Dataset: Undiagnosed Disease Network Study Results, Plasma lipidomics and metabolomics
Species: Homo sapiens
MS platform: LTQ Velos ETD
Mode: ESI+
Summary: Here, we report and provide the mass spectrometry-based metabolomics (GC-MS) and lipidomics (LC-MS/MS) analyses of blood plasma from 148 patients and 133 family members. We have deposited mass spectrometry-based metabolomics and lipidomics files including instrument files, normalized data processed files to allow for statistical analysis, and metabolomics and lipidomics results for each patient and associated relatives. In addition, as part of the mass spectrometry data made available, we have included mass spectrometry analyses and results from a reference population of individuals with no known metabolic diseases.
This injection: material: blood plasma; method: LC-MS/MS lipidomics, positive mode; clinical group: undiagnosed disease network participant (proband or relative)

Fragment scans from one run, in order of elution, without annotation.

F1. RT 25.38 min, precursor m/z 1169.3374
-----
705.602,25
749.599,64
751.747,29
784.420,17
1024.834,16
1036.885,23
1067.778,80
1079.613,69
1108.478,17
1109.249,69
1110.657,100
1112.062,52
1120.968,29
1132.406,20
1138.548,19
1142.685,50
1150.767,27
1152.530,27
1159.393,16
-----

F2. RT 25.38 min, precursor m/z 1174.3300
-----
267.059,67
279.205,19
281.144,10
429.273,21
457.392,13
707.745,14
790.569,18
837.843,15
845.468,18
993.002,21
1012.098,14
1063.067,16
1086.634,24
1095.808,48
1116.728,100
1122.941,22
1125.515,20
1128.778,19
1130.505,15
1132.457,37
1135.046,30
1150.708,18
1155.942,20
-----

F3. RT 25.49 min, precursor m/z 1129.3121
-----
147.065,34
149.044,65
167.055,7
207.032,30
221.084,100
222.084,19
223.080,9
225.042,44
226.041,9
239.095,16
266.999,28
267.998,7
281.050,94
282.052,22
283.049,16
285.009,29
299.061,42
300.062,8
326.960,7
341.017,69
342.017,27
343.015,21
344.978,10
355.069,73
356.070,34
357.067,19
359.027,28
360.025,13
361.025,10
400.983,19
401.984,9
402.989,7
415.036,19
429.088,9
431.082,7
1111.789,7
-----

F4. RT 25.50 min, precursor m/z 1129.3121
-----
147.066,31
149.044,57
150.044,7
207.032,32
209.012,7
221.084,100
222.085,19
225.043,45
226.043,13
239.094,18
266.999,26
267.999,7
281.051,85
282.051,26
285.009,25
299.060,39
300.062,12
324.987,5
326.963,13
341.017,78
342.018,33
344.976,11
345.974,5
355.069,74
356.070,34
359.028,42
360.028,10
400.985,21
401.984,11
415.034,18
416.034,13
429.087,14
430.089,9
475.001,5
701.949,5
1111.837,7
-----

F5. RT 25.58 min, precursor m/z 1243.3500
-----
838.292,5
884.734,7
911.711,9
1111.893,9
1192.475,32
1207.143,32
1208.759,7
1209.568,21
1224.879,100
1225.807,80
-----

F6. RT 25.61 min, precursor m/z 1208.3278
-----
266.895,10
268.024,10
268.955,12
280.963,53
281.914,32
282.936,60
283.999,33
285.024,13
300.132,13
326.866,17
327.921,20
340.974,28
341.916,29
342.977,61
344.056,15
344.948,16
355.009,50
356.006,40
357.073,63
357.976,56
358.963,39
360.003,15
416.988,13
428.947,34
430.095,52
430.982,82
432.069,100
433.006,89
434.103,35
504.036,21
505.043,31
505.942,41
506.962,36
508.065,20
1191.558,29
1192.212,18
-----

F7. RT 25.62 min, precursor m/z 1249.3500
-----
282.032,11
285.134,28
326.903,12
341.017,14
355.128,68
356.097,11
415.122,9
428.996,41
430.156,19
503.474,19
637.018,21
762.758,25
874.097,9
892.180,18
904.454,18
915.668,20
919.818,8
1027.286,11
1054.084,18
1133.520,15
1160.632,20
1189.021,26
1189.701,12
1191.062,18
1191.983,13
1194.319,12
1200.194,62
1203.088,16
1207.616,9
1208.918,61
1210.275,10
1216.197,41
1220.190,16
1230.189,20
1231.164,100
1231.818,27
-----

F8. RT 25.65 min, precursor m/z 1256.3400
-----
412.354,17
501.282,28
921.542,38
922.688,52
1137.973,25
1159.775,11
1165.558,20
1166.667,18
1185.224,16
1195.875,19
1198.803,16
1207.244,100
1208.713,14
1210.910,7
1212.896,40
1213.953,59
1215.975,32
1238.666,8
1239.610,19
1248.560,36
-----

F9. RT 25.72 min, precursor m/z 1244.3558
-----
572.370,29
869.559,77
897.812,30
985.150,83
1097.636,88
1127.948,41
1188.986,95
1227.059,67
1228.369,100
-----

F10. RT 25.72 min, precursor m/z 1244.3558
-----
857.522,29
895.738,13
1069.300,14
1189.368,22
1190.676,47
1192.401,22
1200.375,66
1207.144,12
1212.505,12
1219.513,13
1225.955,100
-----

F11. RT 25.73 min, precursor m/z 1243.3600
-----
574.389,14
771.747,19
898.645,3
900.247,3
1003.848,10
1007.562,6
1009.756,12
1015.700,11
1096.270,4
1111.856,9
1185.421,6
1186.818,4
1193.806,15
1206.362,11
1209.642,8
1224.875,100
1225.854,97
-----

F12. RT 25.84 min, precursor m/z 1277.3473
-----
147.065,35
149.045,56
207.032,40
209.011,7
221.084,100
222.086,15
223.080,7
225.043,49
226.042,12
239.094,19
265.022,6
266.999,30
268.000,9
281.051,98
282.051,34
283.048,15
285.009,28
299.061,43
300.060,14
326.965,8
341.017,59
342.018,22
343.015,18
344.976,7
355.069,62
356.070,20
357.069,11
359.027,23
360.029,9
400.982,15
401.985,12
415.036,22
416.035,11
429.087,8
592.049,6
1139.757,7
-----

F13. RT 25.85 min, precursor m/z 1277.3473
-----
147.065,34
149.044,61
207.032,37
208.033,7
209.012,7
221.084,100
222.084,16
225.043,59
226.042,9
239.095,18
265.018,8
266.999,32
268.001,5
281.050,96
282.051,24
285.009,27
286.012,4
299.061,46
300.060,9
324.987,9
326.966,14
327.963,5
341.017,77
342.017,27
344.975,11
355.069,70
356.070,27
359.028,32
360.030,11
400.984,18
401.984,11
415.036,24
416.035,11
418.993,5
429.087,10
460.960,4
-----

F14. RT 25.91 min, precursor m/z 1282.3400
-----
90.866,30
147.065,65
149.046,90
160.854,32
221.084,100
223.082,50
225.042,59
260.862,34
281.050,87
283.046,75
288.218,35
341.018,49
343.014,78
355.067,35
376.254,31
440.221,36
563.632,33
658.769,33
704.773,39
782.047,34
782.572,41
882.004,31
-----

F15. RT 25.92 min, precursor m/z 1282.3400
-----
267.044,2
268.160,2
281.058,6
282.096,5
283.053,4
284.098,2
326.090,1
327.046,3
328.996,1
341.122,4
341.998,3
343.099,5
344.082,2
355.093,7
356.125,7
357.092,11
358.114,6
359.176,2
371.216,2
416.050,1
429.103,4
430.038,6
431.135,9
432.084,4
433.153,3
503.291,1
504.156,2
505.153,5
506.253,4
507.167,2
508.360,1
581.349,1
729.149,1
1249.200,1
1265.002,2
1282.343,100
-----

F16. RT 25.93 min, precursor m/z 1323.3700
-----
281.001,17
340.971,17
355.077,23
429.160,13
541.207,21
609.977,20
618.570,14
786.088,14
1205.708,84
1255.778,28
1266.018,92
1279.118,24
1281.776,100
1289.442,55
1298.694,37
1304.656,71
1319.490,58
-----

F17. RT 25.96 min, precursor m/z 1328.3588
-----
298.843,15
510.495,37
536.854,14
821.856,20
926.774,18
1167.758,45
1211.195,25
1212.793,22
1213.811,29
1239.049,34
1248.907,22
1268.913,100
1273.152,30
1277.669,25
1285.997,59
1291.074,50
1310.678,34
1311.766,52
-----

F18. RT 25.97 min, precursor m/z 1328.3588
-----
371.932,35
715.658,49
834.515,43
850.840,52
871.687,34
924.832,100
999.544,34
1029.668,51
1038.360,26
1097.002,38
1154.430,59
1165.843,34
1172.818,35
1210.595,51
1266.601,32
1269.986,44
1271.115,51
1274.955,95
1277.935,83
1286.268,49
1296.766,71
1298.029,55
1307.134,98
1309.819,35
1310.960,62
-----

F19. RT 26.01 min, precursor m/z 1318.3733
-----
911.992,22
1188.877,66
1235.973,97
1259.716,100
1261.364,90
1265.701,57
-----

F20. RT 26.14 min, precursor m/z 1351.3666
-----
147.065,36
149.045,67
150.045,7
207.032,40
208.031,7
209.011,9
221.084,100
222.084,18
223.081,10
225.043,63
226.043,9
239.094,18
265.018,8
266.998,34
281.051,100
282.052,24
283.048,10
285.010,35
299.061,44
300.061,11
324.988,7
326.965,15
341.018,74
342.018,23
343.016,15
344.976,15
355.069,54
356.070,18
357.067,12
359.028,34
360.029,10
400.983,17
401.984,10
415.036,24
416.038,7
429.092,9
-----

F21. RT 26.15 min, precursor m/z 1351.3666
-----
147.065,36
149.044,61
150.044,4
207.032,32
208.033,6
209.011,9
221.084,97
222.085,16
225.043,58
226.042,10
239.095,18
265.020,5
266.999,34
268.001,7
281.051,100
282.051,24
285.010,33
286.011,6
299.061,47
300.062,11
324.986,6
326.966,17
327.966,7
341.017,82
342.017,21
344.976,14
355.069,66
356.070,22
359.027,38
360.029,10
400.984,22
401.985,10
415.036,22
416.037,11
429.088,10
475.008,5
-----

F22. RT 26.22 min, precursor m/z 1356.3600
-----
125.097,41
147.064,71
149.045,91
176.036,46
201.978,39
221.083,90
222.082,62
225.040,60
226.041,56
229.258,33
281.051,100
283.044,57
295.966,45
341.018,65
343.014,56
516.557,42
710.620,47
855.341,40
1050.177,40
1209.897,39
1327.340,44
-----

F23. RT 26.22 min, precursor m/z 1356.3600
-----
280.997,18
282.111,18
283.161,16
298.054,9
325.151,21
326.088,16
327.101,32
328.138,17
329.003,4
341.048,23
342.012,21
343.069,38
344.125,29
345.178,9
355.057,74
356.086,62
357.139,63
357.994,36
359.082,31
360.199,10
361.115,7
371.140,8
400.949,7
416.132,7
429.159,62
430.110,87
431.063,100
432.151,52
433.037,46
434.165,8
503.214,9
504.250,22
505.215,48
506.227,9
509.084,6
653.193,7
-----

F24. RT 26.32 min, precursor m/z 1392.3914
-----
934.079,20
1112.829,84
1174.852,59
1325.027,100
1355.629,45
1367.688,83
1381.284,49
1382.093,46
1385.869,72
-----

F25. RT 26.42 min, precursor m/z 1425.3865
-----
117.881,6
147.066,37
149.045,67
207.032,42
208.031,7
209.011,14
221.084,100
222.084,15
223.078,7
225.042,58
226.045,6
239.094,21
266.998,35
267.997,7
281.051,94
282.051,31
283.049,14
285.009,27
299.061,42
300.061,12
324.985,7
326.965,21
341.017,73
342.019,25
343.017,11
344.976,12
355.069,57
356.071,15
357.068,10
359.028,43
360.028,10
400.983,22
401.988,7
415.035,24
416.031,6
897.246,6
-----

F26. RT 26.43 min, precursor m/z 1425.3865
-----
147.065,40
149.044,57
170.984,7
207.032,37
209.013,9
221.084,95
222.085,13
225.042,63
226.041,14
239.095,18
265.021,12
266.999,31
267.999,11
281.050,100
282.051,17
285.009,26
299.061,46
299.840,7
324.985,11
326.964,23
341.017,72
342.017,20
344.975,16
355.069,67
356.070,20
359.027,42
400.985,20
401.909,7
415.037,24
416.032,17
418.995,7
429.094,7
430.094,8
675.052,7
927.230,7
974.653,6
-----

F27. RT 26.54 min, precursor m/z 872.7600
-----
572.518,4
573.502,13
574.518,30
575.498,29
576.486,4
577.450,4
599.499,7
600.532,26
601.496,29
837.774,8
854.890,12
855.714,100
-----

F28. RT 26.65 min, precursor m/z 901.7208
-----
599.524,5
601.526,3
619.495,18
620.496,3
621.499,58
622.487,7
623.486,20
624.489,2
883.730,3
884.731,2
901.717,100
-----

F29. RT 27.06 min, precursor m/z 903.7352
-----
599.461,6
601.467,10
602.462,4
603.477,4
604.450,4
605.490,3
621.470,65
622.501,5
623.454,100
624.400,7
625.465,5
885.698,8
886.713,4
-----

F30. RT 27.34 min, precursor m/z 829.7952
-----
95.085,5
109.101,4
121.101,3
123.117,3
145.837,2
147.874,2
191.125,2
221.075,3
225.221,10
259.030,3
272.293,4
273.259,2
352.794,3
355.280,2
370.292,2
401.240,2
418.927,2
523.472,44
570.546,100
634.343,2
-----
